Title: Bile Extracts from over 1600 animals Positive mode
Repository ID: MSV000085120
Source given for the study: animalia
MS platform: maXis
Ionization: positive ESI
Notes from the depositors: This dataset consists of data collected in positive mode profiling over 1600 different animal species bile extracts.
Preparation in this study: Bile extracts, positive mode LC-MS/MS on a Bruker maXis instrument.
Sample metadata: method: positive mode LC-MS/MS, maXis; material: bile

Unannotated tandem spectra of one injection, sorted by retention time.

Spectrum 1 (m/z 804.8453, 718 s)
(158.967 19)
(184.083 4)
(187.033 4)
(226.908 11)
(226.949 100)
(227.951 5)
(243.946 5)
(283.992 5)
(294.900 5)
(294.938 13)
(303.044 5)
(311.879 4)
(311.927 4)
(326.988 4)
(336.923 4)
(362.865 5)
(362.925 40)
(363.929 5)
(392.893 5)
(394.263 5)
(394.931 5)
(430.821 5)
(430.903 39)
(432.923 4)
(447.835 4)
(448.908 4)
(465.213 7)
(498.873 8)
(498.900 12)
(566.892 16)
(603.341 5)
(634.880 7)
(702.839 5)
(770.708 5)

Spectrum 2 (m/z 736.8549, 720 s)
(158.963 14)
(177.070 2)
(190.978 3)
(200.949 5)
(226.952 100)
(270.974 5)
(294.934 8)
(295.935 2)
(328.971 2)
(362.925 20)
(430.914 10)
(431.911 3)
(437.165 3)
(465.365 2)
(498.893 6)
(702.850 2)

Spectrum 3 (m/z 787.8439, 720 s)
(158.964 13)
(174.954 3)
(175.936 4)
(175.992 3)
(176.030 4)
(176.063 9)
(200.948 6)
(226.871 3)
(226.952 100)
(228.006 3)
(228.953 4)
(243.876 5)
(243.938 20)
(270.972 4)
(311.992 3)
(312.043 16)
(314.007 4)
(329.238 5)
(336.914 3)
(362.923 10)
(362.971 3)
(379.895 6)
(379.918 6)
(430.914 12)
(447.872 5)
(448.006 4)
(498.913 4)
(514.989 4)

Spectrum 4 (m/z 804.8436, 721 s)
(135.004 6)
(158.913 3)
(158.966 9)
(185.081 3)
(216.916 3)
(226.950 100)
(227.951 7)
(228.943 3)
(270.970 4)
(273.042 4)
(294.938 11)
(300.960 3)
(327.054 5)
(362.800 4)
(362.932 28)
(404.913 3)
(430.863 8)
(430.912 23)
(437.192 5)
(498.862 3)
(498.900 7)
(566.863 5)
(634.878 3)
(666.863 3)
(702.887 3)
(770.836 3)

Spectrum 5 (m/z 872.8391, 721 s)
(158.962 18)
(207.060 5)
(226.951 100)
(256.968 5)
(270.978 7)
(294.901 4)
(294.932 8)
(312.051 4)
(336.926 6)
(362.892 11)
(362.927 22)
(430.914 44)
(432.063 4)
(447.905 5)
(498.886 11)
(566.874 14)
(634.871 6)
(702.854 7)
(703.857 5)
(742.942 4)
(838.852 5)

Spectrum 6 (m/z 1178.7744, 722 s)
(158.963 10)
(197.982 5)
(200.945 7)
(226.949 94)
(256.968 6)
(294.941 16)
(298.019 4)
(358.929 4)
(362.928 74)
(430.811 7)
(430.912 100)
(431.920 12)
(433.972 4)
(472.908 7)
(498.827 8)
(498.892 53)
(500.908 7)
(540.884 4)
(566.788 7)
(566.887 53)
(567.905 5)
(569.954 5)
(608.197 4)
(634.783 4)
(634.875 34)
(635.892 8)
(636.880 9)
(686.188 5)
(702.859 31)
(760.854 4)
(770.801 7)
(770.859 27)
(838.832 11)
(906.783 6)
(941.222 4)
(974.830 6)

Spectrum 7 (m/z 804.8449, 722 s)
(134.028 4)
(158.966 17)
(200.953 7)
(226.951 100)
(227.957 5)
(270.975 5)
(294.925 14)
(310.048 3)
(320.940 4)
(326.931 3)
(362.924 30)
(363.923 6)
(408.972 4)
(430.903 19)
(431.915 5)
(464.882 6)
(498.897 10)
(500.866 4)
(566.850 5)
(566.892 7)
(702.872 4)

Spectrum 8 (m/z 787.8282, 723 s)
(158.965 20)
(174.947 4)
(200.939 7)
(226.902 6)
(226.951 100)
(227.957 5)
(243.937 11)
(294.936 4)
(310.921 4)
(311.007 5)
(311.928 6)
(312.028 9)
(313.032 3)
(362.921 11)
(378.841 4)
(379.873 4)
(380.949 5)
(404.924 4)
(430.920 5)
(447.901 12)
(448.946 5)

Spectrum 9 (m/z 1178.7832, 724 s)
(135.002 6)
(158.934 5)
(158.957 6)
(226.909 7)
(226.950 100)
(227.958 6)
(294.935 16)
(336.927 10)
(362.853 10)
(362.924 65)
(363.904 7)
(363.930 6)
(406.939 7)
(430.854 17)
(430.909 95)
(431.910 11)
(432.902 5)
(447.902 6)
(465.196 7)
(498.831 7)
(498.903 65)
(499.906 9)
(515.893 5)
(566.896 41)
(608.831 5)
(634.862 26)
(635.911 11)
(641.136 5)
(702.873 24)
(703.867 10)
(770.746 5)
(770.797 9)
(770.870 16)
(771.865 5)
(838.842 11)
(906.833 11)

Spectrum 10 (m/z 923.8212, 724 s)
(158.966 16)
(175.952 5)
(181.114 4)
(200.949 13)
(226.897 5)
(226.950 100)
(227.957 12)
(243.900 6)
(243.947 7)
(244.959 4)
(270.967 4)
(294.932 5)
(298.048 4)
(308.899 4)
(309.995 4)
(310.917 4)
(311.927 8)
(312.043 11)
(315.023 4)
(315.108 4)
(347.208 4)
(362.922 25)
(378.919 4)
(379.902 9)
(430.913 22)
(446.902 4)
(447.869 6)
(447.901 20)
(448.040 4)
(472.892 6)
(514.886 7)
(514.975 4)
(515.881 4)
(583.877 10)
(600.833 5)
(629.906 4)

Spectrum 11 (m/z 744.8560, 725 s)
(134.023 5)
(134.996 10)
(158.968 23)
(200.953 100)
(226.952 69)
(243.938 6)
(268.934 8)
(269.983 5)
(270.975 43)
(271.987 7)
(294.948 9)
(295.237 5)
(306.899 5)
(336.926 65)
(362.924 11)
(379.908 10)
(404.914 15)
(405.970 5)
(406.945 5)
(430.905 7)
(472.819 5)
(472.907 19)
(474.898 6)
(498.892 5)
(634.882 6)
(720.850 6)

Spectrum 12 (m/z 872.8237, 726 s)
(134.996 6)
(158.965 26)
(188.045 4)
(200.945 11)
(226.903 5)
(226.954 100)
(227.957 4)
(243.947 4)
(256.965 4)
(270.969 8)
(281.166 3)
(294.885 4)
(294.939 19)
(296.870 4)
(329.035 4)
(336.923 12)
(362.925 36)
(363.909 4)
(379.921 4)
(396.868 4)
(404.917 4)
(420.875 4)
(430.912 32)
(448.919 4)
(463.012 4)
(472.971 4)
(498.892 15)
(499.905 7)
(530.906 4)
(532.892 4)
(566.876 8)
(608.877 7)
(609.922 4)
(634.852 6)
(634.882 6)
(770.874 4)

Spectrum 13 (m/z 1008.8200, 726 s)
(135.002 3)
(156.990 3)
(158.965 33)
(200.949 5)
(216.928 7)
(226.906 8)
(226.949 100)
(227.956 5)
(258.958 3)
(259.931 4)
(270.947 3)
(270.973 6)
(294.941 16)
(336.939 7)
(362.912 16)
(363.911 5)
(430.804 3)
(430.844 8)
(430.908 28)
(431.921 4)
(447.888 3)
(460.855 4)
(464.884 4)
(472.905 3)
(498.897 11)
(530.891 3)
(532.885 5)
(540.871 3)
(566.860 4)
(566.896 6)
(599.901 4)
(672.899 3)
(702.873 5)
(770.848 4)
(838.851 4)

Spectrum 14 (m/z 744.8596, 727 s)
(135.002 6)
(158.963 17)
(200.952 100)
(216.924 6)
(226.901 7)
(226.951 67)
(227.957 6)
(232.096 5)
(265.966 9)
(269.937 4)
(270.980 34)
(281.010 5)
(312.963 5)
(336.924 64)
(337.924 8)
(338.960 6)
(362.915 13)
(404.914 31)
(406.953 6)
(414.300 4)
(447.900 5)
(457.820 5)
(472.868 11)
(472.896 12)
(532.877 5)
(566.885 7)

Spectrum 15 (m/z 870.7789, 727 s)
(158.964 18)
(174.047 3)
(200.950 10)
(216.924 4)
(226.856 3)
(226.887 6)
(226.954 100)
(227.878 3)
(227.952 5)
(242.937 3)
(243.932 7)
(270.958 3)
(270.978 4)
(283.097 3)
(294.938 12)
(311.931 5)
(326.920 3)
(336.930 7)
(362.883 7)
(362.924 12)
(378.915 6)
(395.916 3)
(396.927 4)
(404.916 3)
(430.792 3)
(430.864 3)
(430.886 4)
(430.920 12)
(431.921 3)
(462.876 5)
(464.894 3)
(498.904 4)
(566.874 7)
(583.864 3)
(638.819 4)
(693.876 3)

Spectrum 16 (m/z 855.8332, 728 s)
(107.968 6)
(158.919 3)
(158.965 12)
(174.955 6)
(200.952 8)
(226.951 100)
(242.936 3)
(243.945 18)
(270.950 3)
(294.941 5)
(298.031 5)
(310.914 3)
(310.941 3)
(311.931 4)
(336.926 4)
(352.883 5)
(362.930 14)
(378.917 8)
(379.909 15)
(380.947 3)
(397.813 3)
(404.894 4)
(430.905 12)
(446.908 3)
(447.851 3)
(447.891 9)
(472.903 4)
(488.861 3)
(498.899 4)
(514.897 4)
(515.895 4)
(645.797 3)

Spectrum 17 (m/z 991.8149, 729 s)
(158.966 18)
(159.962 4)
(200.909 4)
(200.957 15)
(216.921 4)
(216.947 4)
(226.951 100)
(243.941 8)
(294.936 12)
(311.932 8)
(312.022 7)
(336.902 5)
(336.932 10)
(341.180 4)
(352.857 5)
(362.926 24)
(378.918 10)
(379.916 10)
(380.953 4)
(404.910 6)
(413.867 5)
(427.837 4)
(430.907 11)
(447.902 11)
(447.955 4)
(448.885 5)
(472.892 5)
(473.910 4)
(498.862 4)
(498.893 5)
(515.890 12)
(566.849 4)
(582.863 5)
(584.899 4)
(650.642 5)
(651.865 7)

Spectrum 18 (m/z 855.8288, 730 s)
(150.101 5)
(158.961 20)
(174.950 8)
(184.076 5)
(200.953 23)
(216.922 8)
(226.951 100)
(227.954 6)
(242.925 6)
(243.942 19)
(294.916 9)
(310.928 27)
(311.928 7)
(312.049 5)
(336.926 11)
(362.912 13)
(364.875 5)
(378.915 24)
(379.200 5)
(379.903 8)
(380.959 5)
(404.920 6)
(412.951 5)
(430.878 10)
(430.912 15)
(446.907 13)
(447.897 12)
(447.916 13)
(514.868 5)
(514.923 5)
(515.903 5)
(540.886 5)
(582.810 9)
(582.870 6)
(598.862 5)
(667.819 6)

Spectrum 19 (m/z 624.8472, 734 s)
(125.991 3)
(158.932 4)
(158.965 53)
(200.954 46)
(207.980 3)
(216.922 53)
(218.921 16)
(226.888 3)
(226.952 100)
(242.954 3)
(268.977 3)
(269.941 3)
(274.926 3)
(284.932 3)
(287.953 5)
(329.946 3)
(336.929 7)
(352.846 3)
(354.902 6)
(393.967 6)
(404.920 8)
(413.993 3)
(415.991 6)
(420.837 3)
(455.986 4)
(457.983 3)
(475.991 3)
(477.988 9)
(540.008 18)
(558.015 5)
(560.227 3)
(560.270 5)
(621.888 4)
(622.031 95)
(622.947 5)
(623.037 12)

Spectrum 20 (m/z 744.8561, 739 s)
(158.968 10)
(174.955 2)
(184.075 8)
(200.895 4)
(200.955 100)
(201.961 2)
(226.948 22)
(268.935 2)
(336.927 30)
(337.937 3)
(378.907 6)
(404.857 3)
(404.917 10)
(430.915 4)
(472.906 4)
(550.792 2)
(582.859 3)
(582.898 2)
(721.352 2)

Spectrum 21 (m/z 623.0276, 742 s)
(125.992 5)
(243.948 4)
(245.926 4)
(248.986 5)
(268.993 5)
(269.935 8)
(287.945 7)
(289.948 9)
(290.913 5)
(291.927 4)
(309.952 5)
(311.946 5)
(331.948 11)
(333.950 5)
(351.966 9)
(353.958 8)
(354.931 5)
(372.957 4)
(373.956 6)
(393.972 18)
(395.970 8)
(413.977 20)
(415.971 11)
(433.988 5)
(455.991 28)
(457.971 4)
(475.994 19)
(477.993 29)
(478.944 4)
(478.992 6)
(540.008 100)
(541.015 7)
(558.012 27)
(559.022 7)
(602.020 6)
(623.032 90)

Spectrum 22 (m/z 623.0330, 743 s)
(248.982 5)
(267.939 4)
(268.925 4)
(269.942 4)
(289.903 4)
(289.944 10)
(309.957 4)
(311.951 6)
(329.951 4)
(331.947 9)
(333.945 4)
(349.959 4)
(351.960 10)
(352.935 5)
(353.961 7)
(373.964 4)
(393.972 21)
(395.972 5)
(413.978 11)
(415.950 7)
(415.979 8)
(455.986 17)
(457.983 9)
(475.995 17)
(477.924 5)
(477.992 40)
(478.974 5)
(494.011 4)
(520.010 4)
(539.845 4)
(539.881 4)
(540.007 100)
(541.014 11)
(558.019 28)
(559.025 5)
(623.036 86)

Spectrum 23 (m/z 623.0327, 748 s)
(125.994 5)
(248.983 4)
(269.934 4)
(287.944 4)
(288.929 4)
(289.948 11)
(290.011 5)
(290.922 5)
(291.942 7)
(329.959 6)
(331.953 10)
(333.948 7)
(349.961 4)
(351.952 10)
(352.947 3)
(353.959 7)
(373.962 6)
(391.976 4)
(393.973 24)
(395.964 5)
(411.985 5)
(413.974 15)
(415.972 12)
(416.958 4)
(455.983 27)
(456.991 4)
(457.983 8)
(475.991 20)
(477.989 46)
(478.992 7)
(539.861 4)
(540.008 100)
(541.010 14)
(558.019 44)
(559.006 4)
(623.033 96)

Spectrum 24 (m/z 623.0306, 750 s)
(125.985 3)
(204.975 4)
(245.935 4)
(247.930 4)
(274.936 3)
(287.945 4)
(289.946 5)
(290.924 5)
(291.940 6)
(292.925 4)
(309.950 5)
(311.949 3)
(329.957 5)
(331.956 13)
(333.953 5)
(351.960 8)
(352.946 4)
(353.955 5)
(373.959 5)
(393.968 23)
(395.963 5)
(413.980 17)
(415.968 17)
(455.988 23)
(456.988 5)
(457.985 8)
(475.992 25)
(477.990 46)
(478.994 4)
(494.006 4)
(540.007 100)
(541.005 14)
(558.017 32)
(559.022 4)
(623.031 96)

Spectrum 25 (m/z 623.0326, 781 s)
(247.935 3)
(269.939 5)
(287.950 4)
(289.945 7)
(290.930 5)
(291.944 4)
(292.925 4)
(329.960 5)
(331.956 9)
(333.950 4)
(351.959 8)
(352.946 5)
(353.964 6)
(373.964 5)
(393.973 25)
(395.964 5)
(413.975 13)
(415.973 12)
(455.988 23)
(457.987 5)
(475.994 23)
(477.988 37)
(478.990 5)
(540.007 100)
(541.008 11)
(558.016 32)
(559.027 3)
(623.033 99)

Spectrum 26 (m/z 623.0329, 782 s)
(125.993 3)
(204.976 4)
(245.939 4)
(269.941 4)
(289.942 10)
(290.929 5)
(291.935 4)
(329.959 4)
(331.954 15)
(333.952 4)
(351.960 9)
(353.956 6)
(373.962 4)
(393.970 18)
(395.969 5)
(411.981 3)
(413.975 16)
(415.976 16)
(416.959 4)
(455.988 22)
(457.983 9)
(475.995 25)
(477.989 41)
(478.987 6)
(540.007 100)
(541.008 11)
(558.016 31)
(559.025 4)
(623.032 93)

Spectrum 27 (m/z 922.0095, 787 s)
(158.966 6)
(387.780 5)
(622.029 5)
(789.976 7)
(922.014 100)

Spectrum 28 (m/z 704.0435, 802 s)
(215.984 6)
(601.895 6)
(602.034 19)
(603.024 6)
(622.026 5)
(644.009 100)
(645.026 12)
(685.949 5)

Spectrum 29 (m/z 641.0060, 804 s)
(317.148 16)
(349.012 17)
(477.991 16)
(540.005 16)
(602.019 100)
(603.013 22)

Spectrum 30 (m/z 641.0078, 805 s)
(261.027 22)
(582.004 32)
(601.979 54)
(602.033 100)
(603.030 31)

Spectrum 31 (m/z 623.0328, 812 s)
(125.993 5)
(204.973 4)
(245.942 4)
(247.936 4)
(269.933 4)
(287.949 5)
(289.944 6)
(290.927 4)
(329.956 4)
(331.953 10)
(333.948 4)
(351.960 8)
(353.954 5)
(373.966 4)
(393.970 26)
(395.966 6)
(413.976 16)
(415.971 14)
(455.986 20)
(457.986 6)
(475.995 23)
(477.989 41)
(478.979 4)
(540.007 99)
(541.006 12)
(558.016 33)
(559.016 4)
(623.032 100)

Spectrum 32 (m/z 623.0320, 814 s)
(125.992 4)
(204.976 4)
(245.935 3)
(269.941 6)
(287.948 5)
(289.942 7)
(291.937 4)
(329.960 4)
(331.954 13)
(333.948 4)
(351.959 8)
(353.955 5)
(354.944 3)
(373.968 5)
(391.974 3)
(393.972 20)
(395.967 5)
(411.981 3)
(413.977 18)
(415.969 14)
(416.961 4)
(455.987 18)
(457.982 6)
(475.993 24)
(477.990 37)
(478.986 6)
(540.007 100)
(541.012 11)
(558.016 31)
(559.018 6)
(623.033 96)

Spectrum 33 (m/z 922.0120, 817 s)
(439.426 4)
(644.006 4)
(922.016 100)
